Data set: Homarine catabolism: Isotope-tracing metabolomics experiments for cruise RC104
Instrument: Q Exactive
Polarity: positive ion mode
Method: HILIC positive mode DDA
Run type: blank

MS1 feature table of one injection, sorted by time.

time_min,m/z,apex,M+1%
2.11,142.1226,1.8e4,-
2.11,158.0964,8.0e3,-
2.11,153.1022,7.7e3,-
2.11,274.1283,7.5e3,-
2.11,116.1265,7.3e3,-
2.11,278.2112,6.9e3,-
2.11,233.9146,6.8e3,-
2.11,123.9408,6.4e3,-
2.14,219.0568,3.5e4,-
2.14,145.1335,2.3e4,-
2.14,230.1750,2.2e4,-
2.14,111.0807,1.7e4,-
2.14,182.1387,1.3e4,-
2.14,566.4271,1.1e4,-
2.14,115.0885,1.1e4,-
2.14,215.0887,1.1e4,-
2.14,185.1284,1.0e4,-
2.14,65.0267,1.0e4,-
2.14,152.1069,9.2e3,-
2.14,216.0957,8.5e3,-
2.14,156.9905,8.0e3,-
2.14,187.1262,7.5e3,-
2.14,93.0218,7.2e3,-
2.14,150.0680,7.2e3,-
2.14,192.9444,7.2e3,-
2.14,147.9592,6.9e3,-
2.14,234.1698,6.7e3,-
2.16,246.2061,2.2e4,-
2.16,110.0967,9.9e3,-
2.16,93.0703,9.9e3,-
2.16,147.9836,8.8e3,-
2.18,157.1335,2.8e4,-
2.18,187.1440,1.6e4,-
2.18,191.1390,1.2e4,-
2.18,94.0530,1.1e4,-
2.21,282.1544,3.2e4,-
2.21,453.3431,2.8e4,25
2.21,265.1280,8.5e3,-
2.21,188.0242,7.3e3,-
2.23,283.1384,3.6e4,-
2.23,107.0706,2.8e4,-
2.23,329.1203,2.1e4,-
2.23,380.1546,1.6e4,-
2.23,158.0923,1.4e4,-
2.23,386.2016,1.2e4,-
2.23,160.1331,1.2e4,-
2.23,356.2540,1.2e4,-
2.23,213.1463,1.1e4,-
2.26,408.1859,1.1e4,-
2.26,109.0763,9.8e3,-
2.26,362.2533,8.0e3,-
2.26,215.0884,7.0e3,-
2.28,243.1701,1.8e4,-
2.28,216.0957,1.1e4,-
2.28,213.0756,9.1e3,-
2.28,147.0133,8.5e3,-
2.28,199.1692,7.5e3,-
2.28,236.1490,6.8e3,-
2.31,151.0865,2.4e4,-
2.31,159.1491,1.6e4,-
2.31,155.1178,1.4e4,-
2.31,298.1395,1.4e4,-
2.31,216.9904,1.3e4,-
2.31,165.1386,9.6e3,-
2.31,342.2118,9.1e3,-
2.31,285.2281,7.7e3,-
2.31,247.1649,6.0e3,-
2.33,126.0550,2.5e4,-
2.33,260.1126,1.6e4,-
2.33,400.2437,1.2e4,-
2.33,358.2332,1.1e4,-
2.33,262.1435,9.5e3,-
2.33,166.0498,9.0e3,-
2.35,216.1593,3.0e4,-
2.35,198.1487,2.9e4,-
2.35,288.1438,2.3e4,-
2.35,124.0758,2.2e4,-
2.35,396.1861,1.8e4,-
2.35,129.1023,1.8e4,-
2.35,261.2171,1.6e4,-
2.35,222.1334,1.6e4,-
2.35,269.0992,1.6e4,-
2.35,357.2380,1.3e4,-
2.35,236.1855,1.1e4,-
2.35,286.1494,1.1e4,-
2.35,115.0884,1.1e4,-
2.35,170.1538,1.0e4,-
2.35,343.1972,8.8e3,-
2.35,141.0545,8.2e3,-
2.35,272.2330,7.5e3,-
2.38,294.1543,3.0e4,-
2.38,211.0964,2.9e4,-
2.38,84.0579,2.1e4,-
2.38,231.0862,1.8e4,-
2.38,184.1695,1.8e4,-
2.38,266.1232,1.8e4,-
2.38,410.2015,1.7e4,-
2.38,243.0862,1.7e4,-
2.38,315.1045,1.6e4,-
2.38,344.2543,1.4e4,-
2.38,274.1646,1.3e4,-
2.38,181.0259,1.1e4,-
2.38,153.0545,1.1e4,-
2.38,316.1752,1.1e4,-
2.38,332.1699,1.1e4,-
2.38,198.1124,1.0e4,-
2.38,318.1909,9.5e3,-
2.38,230.1385,8.7e3,-
2.38,105.0702,8.0e3,-
2.39,261.1207,3.3e4,-
2.39,340.1598,3.2e4,-
2.39,368.1911,3.2e4,-
2.39,227.1389,3.2e4,-
2.39,256.1654,3.2e4,-
2.39,354.1755,3.0e4,-
2.39,188.1280,3.0e4,-
2.39,186.1124,2.9e4,-
2.39,306.1544,2.8e4,-
2.39,290.2071,2.8e4,-
2.39,201.0757,2.7e4,-
2.39,145.0162,2.7e4,-
2.39,231.1702,2.7e4,-
2.39,278.1596,2.6e4,-
2.39,250.1283,2.6e4,-
2.39,204.1230,2.5e4,-
2.39,244.1542,2.5e4,-
2.39,232.1541,2.4e4,-
2.39,184.1331,2.3e4,-
2.39,128.1070,2.2e4,-
2.39,256.1389,2.2e4,-
2.39,211.1440,2.2e4,-
2.39,278.1232,2.0e4,-
2.39,160.0967,1.9e4,-
2.39,211.1076,1.8e4,-
2.39,384.1860,1.7e4,-
2.39,305.1228,1.7e4,-
2.39,83.0497,1.7e4,-
2.39,139.0501,1.6e4,-
2.39,88.0398,1.6e4,-
2.39,166.0862,1.6e4,-
2.39,148.0967,1.6e4,-
2.39,274.1283,1.6e4,-
2.39,127.0866,1.6e4,-
2.39,277.1278,1.6e4,-
2.39,272.1700,1.6e4,-
2.39,126.0914,1.5e4,-
2.39,262.1283,1.5e4,-
2.39,371.2650,1.5e4,-
2.39,336.1649,1.4e4,-
2.39,260.1966,1.3e4,-
2.39,244.1177,1.3e4,-
2.39,150.0760,1.3e4,-
2.39,125.0598,1.3e4,-
2.39,322.1493,1.3e4,-
2.39,149.0960,1.3e4,-
2.39,166.1226,1.3e4,-
2.39,87.0446,1.2e4,-
2.39,180.1018,1.2e4,-
2.39,216.1229,1.2e4,-
2.39,184.0968,1.2e4,-
2.39,264.1803,1.2e4,-
2.39,112.0759,1.2e4,-
2.39,209.1283,1.1e4,-
2.39,200.1281,1.1e4,-
2.39,228.1229,1.0e4,-
2.39,169.0970,9.7e3,-
2.39,304.1387,9.3e3,-
2.39,316.2842,9.2e3,-
2.39,258.2789,7.4e3,-
2.39,412.1810,7.4e3,-
2.41,246.1334,2.9e4,-
2.41,172.0967,2.8e4,-
2.41,152.0705,2.5e4,-
2.41,218.1022,2.5e4,-
2.41,132.0655,2.4e4,-
2.41,161.0807,2.3e4,-
2.41,315.3003,2.0e4,-
2.41,154.0862,1.9e4,-
2.41,156.1018,1.9e4,-
2.41,144.1019,1.8e4,-
2.41,372.1862,1.5e4,-
2.41,328.1598,1.4e4,-
2.41,142.0862,1.4e4,-
2.41,229.0704,1.2e4,-
2.41,142.0975,1.2e4,-
2.41,114.0552,1.2e4,-
2.41,326.1442,1.2e4,-
2.41,140.0106,1.1e4,-
2.41,138.0661,1.0e4,-
2.41,86.0969,9.3e3,-
2.41,82.0657,8.6e3,-
2.44,301.1044,8.3e3,-
2.46,155.0814,2.6e4,-
2.46,134.0730,1.1e4,-
2.46,283.1510,9.6e3,-
2.48,120.9724,2.6e4,-
2.48,219.1225,1.7e4,-
2.48,212.0326,1.1e4,-
2.48,147.9836,9.6e3,-
2.48,100.0247,7.3e3,-
2.48,330.2635,7.1e3,-
2.48,168.0253,6.8e3,-
2.48,112.0620,6.3e3,-
2.51,186.9439,2.9e4,-
2.51,137.9838,1.2e4,-
2.51,185.0771,8.5e3,-
2.51,182.0236,8.2e3,-
2.51,140.0212,6.2e3,-
2.51,147.0804,5.7e3,-
2.51,258.1810,5.6e3,-
2.54,165.0676,3.5e4,-
2.54,162.9843,6.9e3,-
2.54,270.1545,6.9e3,-
2.54,225.1596,6.8e3,-
2.56,226.9363,6.7e3,-
2.56,181.0307,6.5e3,-
2.56,254.1232,6.0e3,-
2.56,188.0269,5.8e3,-
2.56,131.1624,5.5e3,-
2.56,148.0344,5.5e3,-
2.58,168.9459,1.1e4,-
2.58,236.0732,7.5e3,-
2.58,122.0602,5.8e3,-
2.61,233.1858,1.5e4,-
2.61,207.0589,8.8e3,-
2.61,231.9290,7.9e3,-
2.61,202.9178,7.4e3,-
2.61,206.0249,7.2e3,-
2.61,213.0941,6.1e3,-
2.61,124.1122,5.9e3,-
2.61,347.3053,5.9e3,-
2.61,82.5376,5.6e3,-
2.64,210.1335,2.1e4,-
2.64,228.1440,1.4e4,-
2.64,112.0589,1.2e4,-
2.64,274.0567,8.1e3,-
2.64,106.9719,6.7e3,-
2.64,150.0266,6.4e3,-
2.64,112.0953,6.2e3,-
2.66,256.0587,9.2e3,-
2.68,232.9629,7.2e3,-
2.68,399.3941,5.9e3,-
2.68,213.1466,5.9e3,-
2.68,158.9860,5.8e3,-
2.71,175.0964,3.3e4,-
2.71,89.0714,2.2e4,-
2.71,97.0481,1.8e4,-
2.71,234.9176,7.0e3,-
2.73,139.0865,2.3e4,-
2.73,130.9665,5.9e3,-
2.76,124.0969,8.8e3,-
2.76,99.1002,7.4e3,-
2.78,113.0712,1.0e4,-
2.78,213.0941,8.0e3,-
2.81,99.0557,3.2e4,-
2.81,149.0709,6.1e3,-
2.83,193.1070,8.4e3,-
2.83,167.1542,7.3e3,-
2.83,273.1265,5.6e3,-
2.86,158.0964,8.8e3,-
2.86,174.1852,6.7e3,-
2.86,268.1541,5.6e3,-
2.91,123.0554,2.8e4,-
2.91,185.1032,2.1e4,-
2.91,213.0933,8.7e3,-
2.91,167.0814,7.7e3,-
2.91,80.9484,5.5e3,-
2.93,148.0967,7.5e3,-
2.93,190.0498,7.4e3,-
2.96,108.0685,8.1e3,-
2.96,268.1752,5.6e3,-
2.98,166.0974,9.9e3,-
2.98,140.1069,6.5e3,-
3.01,264.1076,2.8e4,-
3.01,213.1466,8.8e3,-
3.01,244.1542,6.8e3,-
3.01,284.2945,5.7e3,-
3.03,114.0664,5.9e3,-
3.03,427.3891,5.7e3,-
3.03,269.0629,5.6e3,-
3.06,141.0657,1.7e4,-
3.06,344.2985,5.6e3,-
3.06,248.2007,5.5e3,-
3.08,170.9697,1.8e4,-
3.13,84.0579,2.6e4,-
3.13,96.0641,6.3e3,-
3.16,153.0658,8.2e3,-
3.16,166.9749,5.6e3,-
3.18,213.0944,8.0e3,-
3.18,294.2060,6.9e3,-
3.21,129.0659,5.9e3,-
3.23,237.1959,6.7e3,-
3.23,124.0758,6.5e3,-
3.26,148.0966,8.9e3,-
3.26,216.0663,6.6e3,-
3.26,126.0548,6.3e3,-
3.28,128.0819,5.8e3,-
3.31,125.0903,7.0e3,-
3.31,287.0135,6.5e3,-
3.31,222.1487,5.8e3,-
3.33,153.0506,6.4e3,-
3.33,130.9665,6.0e3,-
3.33,302.3051,5.8e3,-
3.36,328.1599,7.8e3,-
3.38,332.0713,5.6e3,-
3.43,147.9592,1.3e4,-
3.43,219.1226,8.9e3,-
3.43,179.9700,8.0e3,-
3.43,235.1286,6.6e3,-
3.43,304.2843,6.6e3,-
3.43,131.0815,6.1e3,-
3.48,192.1229,1.8e4,-
3.50,134.0811,1.8e4,-
3.53,171.0988,1.4e4,-
3.56,155.0338,2.2e4,-
3.58,139.0726,3.0e4,-
3.58,80.9484,6.3e3,-
3.58,340.3481,5.8e3,-
3.60,140.0818,6.4e3,-
3.68,213.0941,8.6e3,-
3.68,199.1885,5.8e3,-
3.70,233.1858,1.5e4,-
3.70,367.3315,8.4e3,-
3.70,182.9697,5.5e3,-
3.73,279.0448,2.9e4,-
3.73,229.1990,9.4e3,-
3.73,399.3577,5.9e3,-
3.75,270.1545,9.8e3,-
3.75,213.1385,6.1e3,-
3.77,364.0223,7.7e3,-
3.80,436.3418,1.3e4,-
3.80,257.0628,1.1e4,-
3.80,280.1388,8.2e3,-
3.80,153.0505,7.1e3,-
3.80,256.1752,6.7e3,-
3.82,188.1280,2.2e4,-
3.82,295.0187,5.9e3,-
3.85,170.1174,2.5e4,-
3.85,316.1879,8.4e3,-
3.87,278.2112,8.8e3,-
3.87,170.0923,8.5e3,-
3.87,124.1121,8.0e3,-
3.87,189.1233,5.8e3,-
3.87,366.3726,5.5e3,-
3.90,145.0971,1.8e4,-
3.90,147.0803,5.5e3,-
3.92,95.0495,1.2e4,-
3.92,310.1493,8.4e3,-
3.95,98.0604,1.7e4,-
3.97,223.1175,2.1e4,-
3.97,193.0083,1.5e4,-
3.97,205.1069,1.3e4,-
3.97,128.0707,1.3e4,-
3.97,121.0237,1.0e4,-
3.97,372.2489,7.6e3,-
3.99,218.1538,5.8e3,-
4.02,217.1069,1.6e4,-
4.02,213.0943,7.7e3,-
4.04,129.1387,8.3e3,-
4.04,148.0344,5.9e3,-
4.07,94.5462,1.9e4,-
4.07,124.0394,1.4e4,-
4.09,211.1691,6.0e3,-
4.12,132.0768,1.3e4,-
4.14,213.1466,7.4e3,-
4.14,156.9541,6.2e3,-
4.14,96.0641,6.0e3,-
4.17,106.0421,2.4e4,-
4.17,108.0391,1.0e4,-
4.17,282.1181,7.2e3,-
4.17,213.1596,6.7e3,-
4.19,217.1068,9.1e3,-
4.19,268.1541,7.0e3,-
4.19,128.0819,6.1e3,-
4.22,144.0654,3.5e4,-
4.22,264.1592,6.7e3,-
4.27,88.0221,6.0e3,-
4.27,274.1759,5.7e3,-
4.32,95.0495,1.1e4,-
4.34,708.5109,1.2e4,-
4.34,121.0887,6.6e3,-
4.39,153.0657,7.1e3,-
4.39,181.1698,7.0e3,-
4.41,155.0675,1.3e4,-
4.41,142.0532,9.7e3,-
4.41,185.9678,5.5e3,-
4.44,94.5465,1.4e4,-
4.44,146.0811,8.6e3,-
4.44,198.1124,6.1e3,-
4.46,202.2164,8.5e3,-
4.46,438.3785,5.6e3,-
4.49,157.1699,1.2e4,-
4.51,186.2215,6.4e3,-
4.51,371.3628,5.8e3,-
4.54,85.0401,2.3e4,-
4.54,117.1024,1.8e4,-
4.56,400.8870,1.1e4,-
4.59,137.0685,3.4e4,-
4.59,225.1959,6.8e3,-
4.59,163.0752,6.2e3,-
